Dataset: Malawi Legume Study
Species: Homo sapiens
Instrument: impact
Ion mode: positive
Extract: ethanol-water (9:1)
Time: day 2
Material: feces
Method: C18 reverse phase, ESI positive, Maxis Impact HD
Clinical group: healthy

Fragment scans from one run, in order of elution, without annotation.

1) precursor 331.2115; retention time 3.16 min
#M/Z,RA [%]
105.029,3
109.109,2
125.094,3
130.999,2
131.069,2
146.043,2
149.062,20
157.049,2
165.166,2
171.104,4
184.082,2
201.137,4
205.038,2
207.050,2
229.026,2
247.052,3
248.102,3
255.116,2
259.166,2
276.932,2
277.142,2
283.034,2
283.961,2
288.065,2
296.990,2
297.062,3
301.908,2
306.888,2
313.052,2
313.100,3
329.092,3
329.195,8
329.307,2
331.211,100

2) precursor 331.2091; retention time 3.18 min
#M/Z,RA [%]
119.072,3
126.028,3
137.109,2
149.058,12
150.064,3
156.041,3
160.997,4
162.974,2
186.990,2
187.111,2
188.025,3
211.153,2
218.970,2
219.036,3
242.986,4
243.026,3
257.030,2
266.709,2
268.121,3
269.198,3
270.333,3
272.073,3
283.105,2
284.193,2
287.995,2
298.072,4
307.915,2
308.971,2
311.040,3
311.113,5
323.079,3
324.973,3
326.989,2
327.157,3
329.199,11
331.211,100

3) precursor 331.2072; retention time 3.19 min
#M/Z,RA [%]
83.053,4
88.039,6
101.916,5
125.099,7
133.027,4
141.021,5
148.036,4
149.060,4
159.030,5
174.991,6
195.061,6
198.084,4
211.976,4
239.040,9
241.127,5
246.079,5
255.126,5
267.214,5
271.095,3
273.707,10
275.105,5
283.081,4
301.089,4
304.952,4
314.203,4
315.052,4
321.016,5
325.116,4
329.193,18
331.209,100

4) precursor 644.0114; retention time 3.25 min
#M/Z,RA [%]
142.133,7
157.052,5
169.084,6
242.164,7
247.929,7
251.008,6
258.979,6
269.106,6
271.091,8
285.122,6
300.981,6
326.206,9
337.202,6
340.011,7
347.044,6
357.127,7
400.064,7
408.814,5
431.004,6
465.945,6
473.483,6
477.001,5
478.911,6
482.038,6
492.137,7
520.085,8
555.953,7
556.908,6
559.366,5
565.040,6
600.372,6
622.039,6
625.085,5
639.629,6
641.499,7
644.013,100

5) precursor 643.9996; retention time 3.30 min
#M/Z,RA [%]
146.117,5
151.038,6
160.186,7
174.139,6
228.956,5
261.137,7
277.105,4
293.079,5
295.093,5
311.200,4
314.970,5
333.168,5
335.192,4
336.256,5
354.207,6
362.934,4
375.077,7
381.113,4
413.982,5
433.172,4
463.655,5
472.184,4
512.248,10
542.513,5
546.999,4
557.210,5
567.079,5
569.453,5
577.253,4
582.561,5
589.176,6
593.872,6
641.008,11
642.288,8
642.327,7
644.007,100

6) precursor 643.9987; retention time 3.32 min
#M/Z,RA [%]
87.056,58
124.039,58
164.109,56
184.010,63
191.066,58
250.986,67
289.083,56
299.163,79
312.000,53
337.992,93
338.112,63
370.172,56
376.137,56
378.895,58
389.091,74
429.960,81
469.167,91
482.191,53
485.886,53
487.210,60
491.055,58
495.296,86
523.750,79
524.900,67
545.096,65
553.641,100
560.566,81
570.574,79
571.399,65
572.098,56
602.015,60
611.649,77
624.170,79
640.860,58
640.990,86
641.510,67

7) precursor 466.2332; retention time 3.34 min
#M/Z,RA [%]
110.071,5
181.099,5
197.111,10
205.962,5
212.132,7
222.119,5
222.955,7
226.146,10
259.151,9
269.127,9
271.151,7
273.946,6
279.066,7
283.141,5
285.047,6
285.131,7
285.161,31
286.133,8
296.928,5
301.106,6
301.153,6
303.047,8
314.145,6
323.037,7
326.018,9
329.152,7
341.184,5
343.160,7
344.134,5
344.172,100
345.182,13
354.228,10
371.092,6
405.202,9
416.945,6
466.235,51

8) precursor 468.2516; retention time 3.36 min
#M/Z,RA [%]
121.089,4
143.120,5
159.091,5
197.105,14
204.978,4
211.127,5
221.096,6
225.137,8
226.148,8
226.244,7
227.119,6
265.980,5
268.154,5
270.116,5
270.135,5
271.142,12
285.133,5
285.162,30
286.165,9
294.085,5
333.051,6
343.159,14
344.174,100
344.277,5
345.147,11
345.177,32
374.110,5
375.140,5
376.038,6
385.050,5
409.029,5
409.122,5
429.054,7
447.467,6
466.230,41
468.249,77

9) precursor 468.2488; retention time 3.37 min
#M/Z,RA [%]
86.095,5
105.035,5
149.015,5
165.076,5
168.805,8
177.087,5
195.111,5
198.179,6
211.126,13
224.134,5
225.140,14
265.155,9
269.133,8
271.143,12
280.167,6
285.161,27
305.952,6
322.857,5
325.146,11
329.375,6
343.169,8
344.130,7
344.174,100
345.140,5
345.176,8
346.181,5
347.176,5
350.052,5
353.160,5
365.157,6
369.028,5
424.497,6
465.196,8
465.272,7
466.237,22
468.244,53

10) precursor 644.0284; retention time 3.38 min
#M/Z,RA [%]
207.067,55
223.132,61
253.116,82
271.036,68
288.145,52
302.111,59
336.097,70
340.857,80
360.096,59
376.214,61
383.985,70
393.023,89
394.988,64
400.712,70
420.865,68
422.856,52
430.368,52
447.106,52
457.164,75
467.203,64
485.252,52
485.742,55
493.570,52
499.101,82
511.089,66
514.144,57
516.872,64
529.105,59
539.900,100
574.998,57
611.312,55
620.483,55
622.026,86
639.952,55
641.495,77
642.274,57

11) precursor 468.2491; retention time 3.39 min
#M/Z,RA [%]
116.045,5
156.073,4
164.071,5
211.125,14
212.133,8
213.137,4
225.138,5
226.137,4
238.111,5
247.721,8
257.140,5
258.078,4
260.006,5
264.088,6
265.943,6
270.147,5
271.145,9
283.149,4
284.167,5
285.160,19
316.696,5
319.088,5
327.128,5
343.145,6
343.162,9
344.172,100
345.178,12
358.728,5
392.264,5
393.198,6
399.186,5
424.262,4
430.291,5
461.257,4
466.226,15
468.253,25

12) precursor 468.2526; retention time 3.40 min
#M/Z,RA [%]
89.025,7
134.906,6
156.080,9
162.095,7
194.872,8
212.128,25
217.120,6
243.142,6
244.786,8
246.986,6
269.119,10
270.133,15
271.142,15
278.078,6
278.180,10
285.158,32
286.165,10
287.974,7
290.019,7
301.144,8
341.193,8
343.083,8
343.161,19
344.173,100
345.141,7
345.181,24
389.218,6
393.177,7
395.284,8
419.161,10
422.171,7
449.117,11
450.666,7
466.216,8
466.246,7
468.249,66

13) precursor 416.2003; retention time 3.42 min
#M/Z,RA [%]
93.074,10
95.084,7
112.922,12
148.041,8
149.059,7
168.078,10
191.076,9
212.993,7
215.075,8
219.091,9
226.107,7
227.995,11
233.112,11
235.122,9
235.253,8
250.049,10
253.042,8
263.914,9
290.988,9
294.099,9
294.137,100
295.143,12
304.019,9
309.861,9
324.702,9
327.144,10
329.971,11
331.208,8
339.179,9
345.909,10
357.024,7
375.941,7
378.400,11
387.674,8
398.899,8
416.203,27

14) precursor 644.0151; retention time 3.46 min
#M/Z,RA [%]
120.083,8
133.065,6
140.055,6
177.057,7
193.082,7
225.086,8
231.131,7
239.986,7
249.066,6
250.099,6
272.167,6
314.220,6
331.942,7
332.039,7
337.062,7
337.701,11
368.408,6
392.478,7
405.978,12
431.122,11
455.140,10
461.081,10
465.900,6
474.966,6
482.237,6
487.471,6
489.061,12
523.133,7
562.185,6
577.242,7
599.371,6
622.040,13
626.451,9
634.889,6
642.271,6
644.012,100

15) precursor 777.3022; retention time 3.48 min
#M/Z,RA [%]
102.056,13
147.116,8
182.097,8
219.024,9
227.161,10
233.920,9
262.880,8
333.132,9
339.125,7
404.180,10
411.109,12
415.306,12
420.499,15
448.105,8
463.184,100
464.181,23
465.187,8
473.205,9
482.169,9
484.925,10
505.137,9
510.226,9
528.981,10
529.807,7
533.991,8
551.228,8
588.301,10
596.468,8
606.281,10
622.039,12
629.178,10
724.702,7
735.389,10
740.101,7
753.392,8
774.028,10

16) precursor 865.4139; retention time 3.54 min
#M/Z,RA [%]
84.078,10
147.090,9
167.071,8
180.103,69
181.106,16
183.105,10
245.078,10
257.165,9
262.105,11
263.108,8
283.067,12
287.130,11
289.155,9
301.163,13
303.162,9
351.910,8
392.077,10
393.991,9
440.175,100
441.177,33
442.188,12
464.134,9
517.440,9
571.705,9
601.262,13
618.657,10
622.069,11
652.811,9
694.198,9
699.950,11
705.993,11
747.942,9
763.894,9
808.817,9
831.665,10
865.423,21

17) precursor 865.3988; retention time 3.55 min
#M/Z,RA [%]
171.046,8
180.101,43
181.109,16
211.145,7
224.140,8
243.102,7
257.993,9
264.109,9
303.174,18
304.181,14
311.120,10
340.226,9
351.149,7
352.109,10
417.158,8
421.347,8
440.182,100
441.175,27
465.147,9
497.448,8
508.584,8
525.621,9
556.151,8
564.652,13
565.253,25
617.004,7
620.947,8
622.025,15
644.295,9
646.784,9
700.014,9
802.360,11
805.843,8
847.154,8
862.417,8
865.406,30

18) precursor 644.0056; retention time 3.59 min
#M/Z,RA [%]
123.994,5
125.993,5
131.087,5
140.069,6
149.063,5
234.903,8
260.054,6
286.892,5
287.100,5
299.074,6
326.062,6
339.041,5
343.159,5
345.183,7
371.088,5
431.402,5
435.990,11
445.097,6
449.147,5
452.952,6
454.247,5
467.451,5
471.016,5
479.981,5
491.947,5
496.423,5
510.054,6
529.966,6
538.842,5
581.521,9
582.110,6
592.385,5
602.023,7
604.267,5
612.837,6
644.008,100

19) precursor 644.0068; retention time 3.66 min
#M/Z,RA [%]
132.073,9
136.117,7
148.121,8
166.050,7
166.089,7
168.005,7
175.031,14
178.892,7
187.129,7
192.883,7
200.150,11
247.060,7
292.164,7
348.158,7
395.658,9
399.142,7
401.084,7
405.051,7
431.491,7
447.071,7
465.833,7
484.191,7
489.242,10
506.179,9
521.538,8
526.021,9
573.959,15
578.044,9
581.022,7
602.009,11
631.310,7
641.002,9
641.254,7
641.520,7
642.287,8
644.009,100

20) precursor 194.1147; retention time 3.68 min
#M/Z,RA [%]
105.032,80
121.104,65
124.990,40
145.032,50
161.994,45
170.023,75
170.988,83
177.031,60
179.101,80
182.026,58
182.997,100
191.059,53

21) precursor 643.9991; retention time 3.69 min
#M/Z,RA [%]
120.084,5
125.078,5
226.019,5
258.906,6
275.025,5
277.183,6
289.196,6
339.054,5
368.203,5
398.491,7
406.793,5
413.796,7
434.123,5
437.128,6
446.965,5
453.352,6
457.924,6
468.925,6
495.141,6
503.127,7
513.022,10
520.234,5
522.258,5
522.850,5
538.431,8
541.326,5
571.182,6
595.232,6
607.350,9
617.968,5
619.199,6
640.994,18
641.235,7
641.494,5
642.339,5
644.008,100

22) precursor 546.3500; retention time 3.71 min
#M/Z,RA [%]
120.066,8
145.099,7
147.041,6
155.018,7
155.035,6
156.076,18
157.204,6
215.019,7
235.243,8
243.089,7
252.173,6
273.152,9
286.167,8
293.123,6
343.073,7
355.226,6
375.083,6
394.851,6
398.005,8
404.209,8
408.200,6
438.947,7
449.767,7
466.988,8
471.555,9
502.063,8
508.498,7
510.322,8
511.326,7
512.521,6
517.710,8
518.928,7
528.331,8
541.741,6
543.410,22
546.357,100

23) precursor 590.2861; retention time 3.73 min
#M/Z,RA [%]
164.071,3
180.105,1
210.121,1
211.118,3
225.141,2
264.126,1
269.130,2
283.146,2
343.166,100
344.170,22
345.172,3
464.224,2
465.220,5
466.230,3
467.237,3
587.286,8
588.291,4

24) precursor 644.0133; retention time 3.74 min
#M/Z,RA [%]
215.095,5
250.904,8
259.208,7
287.108,6
319.016,7
320.133,5
323.137,10
342.093,7
350.995,6
354.440,7
362.002,7
375.256,8
420.209,8
421.176,6
425.205,5
443.110,12
443.207,6
462.923,8
483.320,7
484.282,7
520.275,5
535.995,7
540.089,6
540.495,6
558.934,7
566.146,6
571.026,7
584.308,6
588.288,6
599.178,5
601.212,5
601.881,6
602.031,7
602.991,5
623.911,8
644.012,100

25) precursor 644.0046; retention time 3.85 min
#M/Z,RA [%]
180.101,8
200.025,8
214.115,8
215.182,6
271.103,5
271.146,8
281.219,9
290.896,7
331.167,5
333.064,7
333.168,6
353.968,6
356.948,8
408.152,6
418.968,6
431.370,7
463.884,6
497.574,5
508.215,7
517.609,5
521.796,6
543.136,6
543.284,7
546.160,6
548.400,5
548.666,9
575.578,7
583.267,5
594.927,5
601.158,8
602.029,6
605.099,6
640.689,9
642.014,7
642.386,16
644.010,100

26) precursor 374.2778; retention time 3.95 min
#M/Z,RA [%]
93.071,4
123.082,6
131.085,7
133.104,6
145.096,7
149.132,6
167.108,8
171.120,8
185.129,9
191.183,4
199.158,5
201.164,10
207.146,7
208.136,5
209.130,4
211.153,5
213.160,11
245.129,5
247.149,4
247.164,4
248.838,4
261.179,6
277.195,8
293.202,4
313.217,10
320.247,5
337.247,7
338.253,4
343.167,7
348.118,6
353.966,5
355.170,6
355.215,8
355.265,100
356.260,42
374.278,9

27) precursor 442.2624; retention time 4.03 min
#M/Z,RA [%]
123.079,8
131.118,8
138.099,9
140.998,9
144.102,12
145.029,8
145.103,8
147.117,8
177.058,17
185.128,8
199.018,7
208.081,7
227.069,7
236.862,7
251.976,8
255.051,9
286.011,11
286.206,7
320.990,7
337.080,8
340.714,8
342.123,13
348.250,7
351.085,8
355.127,8
359.179,9
367.217,10
388.074,9
391.074,7
395.873,12
399.124,8
400.934,9
424.677,8
426.319,9
428.168,10
442.260,100

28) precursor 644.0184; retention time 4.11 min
#M/Z,RA [%]
84.045,60
86.094,57
91.020,53
119.088,72
136.078,62
204.089,100
222.048,57
230.013,55
232.927,87
251.153,53
288.955,60
331.178,60
335.176,64
385.056,68
388.129,55
400.651,60
404.798,62
411.224,64
434.096,66
469.066,62
477.171,74
488.987,60
508.122,55
519.109,60
529.167,55
535.537,79
536.056,55
580.893,83
582.986,68
592.566,60
606.273,68
607.267,62
622.020,64
638.805,60
642.186,60
642.261,85

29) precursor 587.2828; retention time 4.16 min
#M/Z,RA [%]
164.071,13
180.102,8
211.126,16
250.107,7
283.115,9
289.154,10
297.125,8
328.166,7
334.191,8
343.125,7
343.163,100
344.169,40
360.200,11
373.285,9
381.178,7
388.790,7
390.177,9
392.203,9
404.072,7
404.191,14
407.214,7
418.211,10
419.214,9
462.204,35
463.211,45
464.186,10
464.229,22
465.213,11
465.243,8
466.232,11
480.145,8
499.223,7
522.709,8
569.394,7
585.269,18
587.291,85

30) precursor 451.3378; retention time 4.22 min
#M/Z,RA [%]
95.062,19
136.087,12
147.117,26
154.097,40
155.048,26
155.097,17
156.099,15
203.106,13
225.031,12
237.158,16
241.201,13
247.147,19
272.088,14
274.286,15
279.704,16
282.118,12
311.949,16
337.837,13
347.135,15
350.718,15
356.270,16
374.283,16
379.298,18
383.359,12
388.114,17
391.247,18
391.302,22
392.302,14
400.106,15
403.081,18
406.015,15
409.327,12
415.320,35
415.351,15
432.305,12
451.338,100
